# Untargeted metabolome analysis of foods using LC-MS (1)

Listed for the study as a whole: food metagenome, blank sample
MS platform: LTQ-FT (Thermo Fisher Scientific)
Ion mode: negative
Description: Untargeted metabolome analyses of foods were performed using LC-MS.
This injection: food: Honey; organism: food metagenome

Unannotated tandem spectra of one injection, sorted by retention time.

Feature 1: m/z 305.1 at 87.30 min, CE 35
100.9 22; 113.1 37; 125.0 31; 127.0 13;
143.0 68; 158.9 16; 161.0 24; 179.1 9;
214.9 21; 245.0 13; 261.3 100; 269.2 16;
275.2 21; 277.0 13; 285.1 10; 286.5 38;
287.2 86; 290.3 11

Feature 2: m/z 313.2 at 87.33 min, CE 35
181.4 4; 183.2 6; 184.1 3; 185.0 15;
197.3 12; 199.2 18; 211.1 3; 213.1 4;
241.3 8; 249.2 3; 251.2 31; 253.2 33;
267.3 24; 269.2 26; 294.1 3; 295.3 100;
297.1 3; 298.9 4

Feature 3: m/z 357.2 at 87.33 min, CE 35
141.2 2; 201.0 2; 215.2 3; 229.1 2;
243.2 2; 263.2 2; 271.2 4; 283.2 2;
285.2 3; 287.4 2; 297.1 2; 299.2 4;
311.2 2; 313.3 7; 321.3 3; 323.3 6;
339.2 100; 341.3 14

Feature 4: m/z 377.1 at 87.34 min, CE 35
112.9 8; 131.0 10; 142.9 13; 152.8 9;
161.0 42; 179.0 100; 214.9 9; 221.2 15;
250.8 7; 262.9 31; 283.2 8; 293.1 18;
323.2 13; 333.3 11; 341.1 60; 344.3 11;
359.0 81; 359.8 11

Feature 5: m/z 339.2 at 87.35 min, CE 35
156.0 2; 159.0 2; 170.0 4; 183.1 60;
184.1 11; 197.1 5; 210.9 2; 223.2 2;
269.2 2; 271.2 3; 275.2 5; 293.2 13;
295.2 2; 311.2 4; 321.2 100; 322.1 2;
323.3 24; 339.3 3

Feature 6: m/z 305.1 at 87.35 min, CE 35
112.8 10; 124.1 9; 127.0 9; 142.8 46;
155.1 8; 161.1 11; 175.0 5; 214.9 31;
219.0 10; 233.3 5; 239.2 8; 246.1 6;
261.2 100; 263.3 8; 269.1 6; 285.3 32;
286.3 15; 287.2 52

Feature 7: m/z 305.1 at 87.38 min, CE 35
100.9 13; 113.0 8; 124.3 12; 125.0 20;
127.1 7; 143.0 36; 161.1 15; 179.0 7;
201.2 7; 215.0 16; 233.2 7; 243.2 6;
244.9 6; 261.3 100; 262.2 9; 285.2 11;
286.6 15; 287.3 34

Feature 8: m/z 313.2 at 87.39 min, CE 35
181.0 4; 182.9 4; 184.2 3; 185.1 13;
197.2 32; 199.2 12; 213.1 8; 227.4 7;
249.5 7; 251.2 40; 253.2 37; 267.2 31;
269.3 36; 277.5 4; 278.4 4; 293.2 3;
295.2 100; 297.3 5

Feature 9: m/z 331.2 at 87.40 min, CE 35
175.9 6; 180.9 2; 189.3 4; 205.2 2;
211.1 3; 246.8 2; 251.3 33; 253.3 6;
259.1 2; 267.5 2; 269.3 14; 285.1 4;
287.3 6; 297.4 2; 303.0 2; 311.2 4;
313.2 100; 313.9 3

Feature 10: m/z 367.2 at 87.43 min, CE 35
156.9 1; 205.0 4; 277.1 14; 279.3 5;
295.3 5; 305.3 100; 307.3 3; 323.2 39;
349.3 6; 351.3 1

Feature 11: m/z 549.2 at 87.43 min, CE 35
165.1 6; 205.0 13; 239.4 5; 247.2 5;
265.3 8; 336.8 6; 369.3 8; 427.2 10;
443.1 8; 456.9 5; 483.0 5; 503.2 100;
504.2 10; 505.5 19; 514.1 6; 530.3 7;
531.7 21; 533.1 6

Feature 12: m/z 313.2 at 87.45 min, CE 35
137.2 5; 170.8 5; 183.2 6; 184.0 3;
184.9 6; 186.1 5; 197.2 29; 199.2 15;
213.2 9; 237.2 5; 249.4 10; 251.3 32;
253.3 29; 267.3 19; 269.3 31; 294.6 5;
295.2 100; 297.2 4

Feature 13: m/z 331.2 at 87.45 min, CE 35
169.1 2; 213.2 3; 219.2 6; 225.4 3;
235.3 3; 239.3 3; 251.3 8; 253.2 2;
268.1 2; 269.4 3; 273.2 4; 274.4 2;
279.3 2; 285.0 3; 287.1 9; 289.2 3;
295.4 7; 313.3 100

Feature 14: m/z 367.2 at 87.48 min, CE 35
205.2 1; 277.2 6; 279.4 7; 295.4 5;
305.3 100; 323.3 42; 349.2 4

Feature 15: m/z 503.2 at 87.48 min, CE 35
161.0 17; 173.1 7; 179.1 26; 183.1 8;
221.1 15; 263.0 10; 323.2 100; 341.1 26;
411.2 16; 443.5 7; 457.2 14; 459.2 17;
461.5 7; 467.1 16; 469.6 8; 472.9 9;
484.1 23; 485.4 16

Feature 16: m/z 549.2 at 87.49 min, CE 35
168.8 17; 291.3 5; 313.4 9; 365.4 4;
395.4 7; 397.2 16; 476.5 5; 477.2 16;
503.2 100; 504.6 14; 505.6 13; 506.7 12;
513.5 6; 518.9 6; 521.6 9; 530.3 15;
531.8 4; 533.1 14

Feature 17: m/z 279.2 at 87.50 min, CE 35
80.8 3; 96.8 4; 111.0 11; 183.3 3;
184.9 3; 205.1 3; 211.3 22; 233.2 3;
235.0 14; 236.3 6; 237.1 6; 247.1 4;
251.0 4; 259.3 7; 261.3 100; 262.0 4;
264.2 6; 279.3 9

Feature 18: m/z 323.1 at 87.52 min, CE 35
101.0 3; 113.0 5; 125.0 1; 131.0 2;
143.0 5; 161.0 20; 179.0 3; 203.1 2;
221.1 4; 233.1 16; 235.1 1; 275.1 1;
279.3 100; 293.1 1; 305.2 11

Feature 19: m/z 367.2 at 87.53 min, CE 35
277.2 4; 279.3 9; 295.4 6; 305.2 100;
323.2 38; 349.2 2

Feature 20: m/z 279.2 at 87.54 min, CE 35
116.1 3; 139.2 6; 145.2 2; 150.8 3;
178.9 3; 181.3 3; 187.3 3; 209.0 4;
211.1 5; 221.1 3; 235.2 11; 243.1 8;
249.0 3; 259.2 4; 261.2 100; 262.1 3;
263.1 3; 279.1 9

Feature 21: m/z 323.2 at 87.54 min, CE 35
101.0 3; 113.0 3; 143.0 3; 161.0 15;
179.0 1; 203.1 2; 221.1 3; 233.1 12;
235.1 1; 275.2 1; 279.3 100; 305.1 9

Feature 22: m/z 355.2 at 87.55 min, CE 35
267.3 10; 283.3 7; 293.3 100; 309.3 1;
311.2 38; 336.4 2; 337.3 11; 338.2 2

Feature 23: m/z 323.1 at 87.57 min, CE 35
100.9 2; 113.0 4; 143.0 3; 161.0 11;
179.0 2; 221.0 2; 233.0 10; 235.1 2;
275.2 1; 279.3 100; 293.1 1; 305.1 8

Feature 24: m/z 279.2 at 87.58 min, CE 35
82.9 2; 97.1 3; 143.1 2; 183.0 2;
191.2 2; 205.2 3; 207.3 3; 209.0 2;
211.3 2; 214.2 4; 219.5 2; 221.1 3;
233.0 8; 235.3 6; 251.2 3; 259.3 2;
261.2 100; 262.5 2

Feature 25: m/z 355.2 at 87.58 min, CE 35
267.3 9; 283.3 6; 293.3 100; 311.3 40;
336.5 1; 337.3 5

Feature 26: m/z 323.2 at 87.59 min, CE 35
101.0 2; 113.0 3; 143.0 3; 161.0 10;
179.0 2; 203.1 1; 221.1 2; 233.1 9;
279.2 100; 305.2 6

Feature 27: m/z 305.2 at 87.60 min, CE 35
123.9 5; 125.0 8; 127.0 1; 139.0 2;
143.0 3; 161.0 2; 183.2 1; 215.0 1;
219.3 2; 233.2 4; 243.3 1; 261.3 100;
275.3 1; 287.1 4

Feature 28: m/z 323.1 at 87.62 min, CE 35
100.9 1; 112.9 3; 142.9 2; 161.0 9;
179.0 1; 203.1 1; 221.1 1; 233.1 7;
279.3 100; 305.2 6

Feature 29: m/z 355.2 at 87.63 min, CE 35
267.3 10; 283.4 6; 293.3 100; 311.2 37;
337.3 5

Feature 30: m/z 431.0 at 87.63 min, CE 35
169.0 56; 218.8 4; 231.0 10; 281.0 100;
289.2 5; 313.3 3; 339.5 5; 340.4 4;
367.5 5; 385.1 7; 386.8 5; 389.3 3;
393.7 5; 400.5 3; 403.1 4; 411.3 4;
412.3 4; 413.2 8

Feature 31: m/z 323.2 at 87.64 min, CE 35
101.0 2; 113.0 2; 143.0 2; 161.0 8;
179.0 1; 203.1 1; 221.0 1; 233.1 6;
279.2 100; 305.2 5

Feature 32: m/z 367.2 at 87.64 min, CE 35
279.3 6; 280.4 8; 295.3 5; 296.4 6;
305.3 55; 306.3 100; 323.2 23; 324.3 39;
350.3 1

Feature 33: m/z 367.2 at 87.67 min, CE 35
279.3 8; 280.3 9; 295.3 3; 296.3 5;
305.2 71; 306.3 100; 323.2 27; 324.2 39;
349.3 1; 350.3 1

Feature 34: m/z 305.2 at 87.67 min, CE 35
124.0 6; 125.0 7; 137.0 1; 139.0 2;
143.0 2; 219.2 2; 233.2 5; 243.2 1;
261.3 100; 287.2 4

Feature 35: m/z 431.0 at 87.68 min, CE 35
169.0 85; 230.9 7; 281.1 100; 285.1 6;
309.2 8; 311.2 10; 340.5 5; 341.5 7;
345.5 5; 369.1 7; 387.2 19; 391.9 5;
395.2 7; 405.6 6; 411.3 5; 412.4 20;
413.4 19; 431.1 8

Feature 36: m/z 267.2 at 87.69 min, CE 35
93.0 2; 98.9 1; 169.2 1; 179.2 1;
185.3 2; 203.1 1; 205.1 1; 207.1 1;
209.0 1; 211.1 2; 221.2 4; 222.6 2;
223.4 16; 231.0 3; 237.1 1; 239.1 3;
247.5 2; 249.3 100

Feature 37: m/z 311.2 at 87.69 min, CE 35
183.0 13; 184.0 3; 249.3 4; 267.3 100;
293.2 6; 311.3 2

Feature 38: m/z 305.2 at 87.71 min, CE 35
95.0 2; 124.0 7; 125.0 9; 139.0 1;
143.0 2; 160.9 1; 219.2 2; 233.2 4;
243.3 1; 261.3 100; 287.1 2

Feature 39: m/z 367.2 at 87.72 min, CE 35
279.3 7; 280.3 8; 295.3 5; 296.4 4;
305.3 100; 306.2 67; 323.2 40; 324.2 29

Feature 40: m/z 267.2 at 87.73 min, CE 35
111.0 1; 113.0 2; 155.3 1; 169.0 3;
187.4 4; 205.3 2; 206.1 2; 207.3 1;
209.1 7; 210.9 2; 220.8 2; 223.2 14;
225.0 4; 226.1 2; 235.0 2; 239.4 6;
247.4 3; 249.2 100

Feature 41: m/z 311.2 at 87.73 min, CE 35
183.0 9; 184.0 2; 249.3 3; 267.3 100;
293.2 5; 311.2 2

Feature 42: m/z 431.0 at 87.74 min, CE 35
169.0 100; 231.0 26; 251.2 8; 281.1 85;
305.3 8; 331.0 12; 339.5 7; 342.4 9;
343.3 9; 345.2 13; 355.3 13; 385.0 15;
386.4 27; 387.4 10; 395.2 15; 412.2 36;
413.1 51; 431.2 16

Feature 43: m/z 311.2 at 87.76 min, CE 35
183.0 8; 197.3 1; 249.3 3; 267.3 100;
293.2 3; 311.4 1

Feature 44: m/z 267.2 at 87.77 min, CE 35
109.0 1; 111.0 2; 112.8 2; 125.0 1;
127.4 2; 184.9 2; 197.2 3; 207.3 2;
211.3 4; 220.9 3; 223.2 12; 224.0 2;
225.2 5; 227.5 2; 237.1 4; 239.3 8;
249.2 100; 249.9 2

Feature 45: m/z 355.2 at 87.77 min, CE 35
267.3 7; 268.3 7; 283.3 7; 284.3 5;
293.3 100; 294.2 62; 311.2 39; 312.3 23;
337.2 2

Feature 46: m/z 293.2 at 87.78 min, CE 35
124.0 19; 221.2 3; 249.2 100; 265.3 1;
275.1 6

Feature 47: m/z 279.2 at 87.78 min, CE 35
96.9 1; 168.2 1; 196.2 2; 196.9 3;
204.3 3; 208.0 5; 209.0 2; 236.3 8;
237.2 26; 239.4 24; 244.4 17; 252.3 11;
261.2 16; 262.2 100; 263.1 8; 265.2 43

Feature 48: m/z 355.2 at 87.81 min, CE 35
267.3 9; 268.3 5; 283.4 8; 284.4 4;
293.3 100; 294.2 56; 311.2 41; 312.2 23;
337.3 1; 338.3 2

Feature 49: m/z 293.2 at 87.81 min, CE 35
123.9 20; 193.2 2; 221.3 1; 231.3 1;
247.2 1; 248.7 3; 249.3 100; 251.1 1;
275.0 6

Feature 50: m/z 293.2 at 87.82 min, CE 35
97.0 10; 113.2 3; 124.0 5; 125.1 3;
193.1 2; 197.3 3; 223.4 4; 230.8 2;
233.3 2; 237.3 5; 249.3 5; 250.2 24;
251.2 44; 253.0 5; 259.1 7; 267.4 5;
277.3 100; 278.7 6

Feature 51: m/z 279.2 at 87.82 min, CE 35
149.1 6; 189.1 6; 195.1 6; 197.3 6;
208.3 4; 210.1 2; 212.2 4; 219.0 3;
226.0 6; 236.4 5; 244.1 2; 259.4 2;
260.5 2; 261.6 48; 262.4 100; 263.1 14;
264.3 4; 265.1 33

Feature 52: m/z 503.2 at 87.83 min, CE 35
161.0 19; 179.0 8; 221.1 8; 263.1 6;
323.3 100; 341.0 42; 367.0 7; 413.5 7;
429.9 9; 457.1 15; 458.0 13; 459.2 16;
465.3 9; 467.3 48; 471.1 5; 475.2 6;
484.4 12; 485.2 23

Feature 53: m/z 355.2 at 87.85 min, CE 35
267.3 10; 268.4 3; 283.3 6; 284.3 4;
293.3 100; 294.4 48; 311.2 38; 312.2 23;
337.2 2

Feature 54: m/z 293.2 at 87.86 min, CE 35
124.0 18; 221.3 3; 249.3 100; 274.9 3

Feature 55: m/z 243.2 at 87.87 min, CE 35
110.8 5; 151.3 5; 152.2 25; 155.0 4;
181.2 12; 183.2 14; 184.9 9; 197.1 75;
199.1 33; 200.1 19; 201.0 5; 209.2 16;
211.1 7; 223.2 5; 225.0 100; 225.7 10;
227.2 35; 241.3 4

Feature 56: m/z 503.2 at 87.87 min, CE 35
161.0 54; 178.9 40; 221.1 39; 263.0 9;
264.9 11; 293.2 17; 323.1 100; 341.0 16;
388.3 9; 410.4 29; 413.4 12; 419.0 10;
443.3 11; 457.1 27; 459.3 23; 465.1 49;
467.3 54; 485.4 62

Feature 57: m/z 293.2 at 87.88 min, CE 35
97.0 11; 124.0 2; 125.0 2; 197.3 3;
209.1 2; 210.1 1; 223.3 6; 231.1 1;
235.2 2; 237.3 2; 239.3 2; 249.2 4;
250.3 15; 251.3 47; 259.2 3; 267.3 3;
277.2 100; 279.3 3

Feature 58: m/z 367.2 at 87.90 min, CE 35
277.2 1; 279.4 10; 295.3 6; 305.2 100;
323.2 38

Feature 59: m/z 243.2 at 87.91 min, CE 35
76.9 4; 99.0 8; 153.0 7; 179.1 8;
181.1 21; 183.2 9; 197.2 75; 198.6 19;
199.3 23; 200.1 6; 207.1 16; 209.1 14;
215.2 7; 223.2 18; 225.2 100; 226.0 14;
227.1 30; 228.1 13

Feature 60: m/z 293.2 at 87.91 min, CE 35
96.9 23; 113.1 2; 124.0 2; 124.9 2;
157.0 3; 183.9 3; 197.1 4; 209.0 3;
231.2 4; 232.9 5; 237.2 4; 249.1 7;
250.3 20; 251.3 78; 253.2 5; 267.2 6;
277.2 100; 279.0 14
